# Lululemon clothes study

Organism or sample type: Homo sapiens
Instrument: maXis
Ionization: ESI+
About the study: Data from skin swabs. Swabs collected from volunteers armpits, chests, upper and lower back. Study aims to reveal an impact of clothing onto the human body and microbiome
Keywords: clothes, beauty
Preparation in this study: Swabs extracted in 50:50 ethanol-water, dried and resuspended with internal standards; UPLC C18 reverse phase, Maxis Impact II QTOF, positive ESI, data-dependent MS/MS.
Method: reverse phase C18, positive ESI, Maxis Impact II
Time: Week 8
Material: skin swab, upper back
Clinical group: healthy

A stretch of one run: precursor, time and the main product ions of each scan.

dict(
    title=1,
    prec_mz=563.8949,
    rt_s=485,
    moz=[157.122, 117.091, 81.033, 214.151, 545.379, 296.169, 243.132, 251.188, 252.191, 175.102, 369.231, 555.035, 99.083, 118.095, 553.375, 561.882, 160.981, 175.133, 487.331, 176.142, 233.173, 527.355],
    relInt=[999, 491, 415, 347, 339, 313, 296, 296, 288, 279, 279, 279, 271, 271, 262, 262, 254, 254, 254, 245, 245, 245]
)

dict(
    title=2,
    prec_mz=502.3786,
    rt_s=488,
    moz=[117.092, 115.112, 175.132, 173.153, 233.173, 349.255, 115.075, 291.214, 159.134, 176.138, 118.095, 173.121, 101.095, 407.297, 99.081, 116.114, 309.231, 174.162, 318.181, 234.185, 231.159, 231.198],
    relInt=[999, 765, 610, 430, 313, 120, 91, 84, 83, 70, 66, 65, 61, 61, 53, 51, 49, 41, 41, 38, 37, 37]
)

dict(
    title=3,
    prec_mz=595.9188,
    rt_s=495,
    moz=[175.135, 157.120, 353.228, 117.093, 115.080, 234.174, 187.134, 332.212, 371.249, 158.117, 389.255, 585.939, 297.332, 570.058, 587.893, 488.340, 177.098, 195.114, 108.086, 232.133, 233.161, 242.058],
    relInt=[999, 850, 670, 574, 404, 393, 351, 351, 351, 340, 340, 340, 330, 330, 330, 319, 308, 308, 298, 298, 298, 298]
)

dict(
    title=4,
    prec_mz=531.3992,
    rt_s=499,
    moz=[117.091, 175.133, 173.153, 115.112, 233.174, 291.216, 234.177, 101.096, 174.157, 115.074, 118.096, 116.115, 159.139, 99.080, 135.104, 349.262, 176.138, 425.318, 177.139],
    relInt=[999, 755, 496, 468, 360, 142, 98, 95, 88, 68, 58, 57, 48, 46, 43, 38, 37, 34, 32]
)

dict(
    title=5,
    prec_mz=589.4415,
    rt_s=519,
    moz=[117.091, 115.112, 173.154, 175.133, 233.176, 101.097, 291.217, 349.260, 231.197, 174.157, 118.095, 115.076, 99.081, 159.139, 176.136, 116.116, 367.273, 234.179, 408.306, 465.340, 117.037, 407.303],
    relInt=[999, 876, 739, 703, 562, 170, 145, 112, 110, 102, 100, 95, 87, 83, 81, 69, 53, 49, 49, 47, 46, 45]
)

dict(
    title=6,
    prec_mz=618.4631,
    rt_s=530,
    moz=[117.091, 173.153, 175.132, 115.111, 233.173, 291.214, 101.095, 115.076, 116.114, 174.154, 231.194, 349.256, 159.135, 176.135, 135.103, 523.380, 99.081, 118.096, 425.305, 234.174, 292.220, 87.042],
    relInt=[999, 833, 808, 632, 356, 192, 155, 142, 115, 114, 91, 76, 66, 65, 54, 52, 50, 47, 43, 41, 41, 39]
)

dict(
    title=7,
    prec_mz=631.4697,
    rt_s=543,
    moz=[117.091, 175.133, 233.175, 173.153, 115.111, 349.259, 292.219, 81.033, 407.298, 115.073, 118.096, 234.175, 389.250, 325.700, 102.099, 176.137, 262.207, 231.200, 289.236, 157.099, 272.200, 166.133],
    relInt=[999, 749, 642, 639, 491, 209, 148, 137, 134, 121, 121, 118, 114, 111, 109, 109, 109, 102, 100, 97, 95, 93]
)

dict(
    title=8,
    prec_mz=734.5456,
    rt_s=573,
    moz=[117.092, 175.135, 173.154, 233.172, 115.111, 231.193, 291.221, 234.176, 193.004, 465.352, 176.139, 643.457, 349.258, 159.139, 292.194, 407.297, 486.352, 193.142, 292.228, 697.503, 158.119, 159.180],
    relInt=[999, 790, 684, 594, 503, 385, 229, 201, 192, 188, 172, 164, 160, 143, 143, 143, 143, 135, 131, 131, 127, 127]
)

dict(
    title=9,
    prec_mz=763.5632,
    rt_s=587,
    moz=[173.155, 115.113, 117.092, 175.133, 291.212, 231.199, 705.495, 233.175, 706.153, 174.153, 101.094, 667.128, 761.659, 157.116, 667.480, 666.806, 231.162, 447.297, 77.055, 115.077, 350.267, 705.824],
    relInt=[999, 706, 371, 286, 282, 271, 249, 245, 234, 223, 212, 160, 145, 141, 137, 130, 119, 119, 115, 115, 115, 111]
)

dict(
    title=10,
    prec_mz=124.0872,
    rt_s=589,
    moz=[124.089, 123.966, 124.066],
    relInt=[999, 202, 131]
)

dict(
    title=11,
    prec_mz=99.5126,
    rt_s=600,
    moz=[88.004, 89.998, 79.020, 91.006, 98.011, 97.030, 74.938, 91.027, 97.008, 88.998, 94.944, 86.941],
    relInt=[999, 565, 552, 460, 434, 408, 381, 381, 368, 342, 329, 289]
)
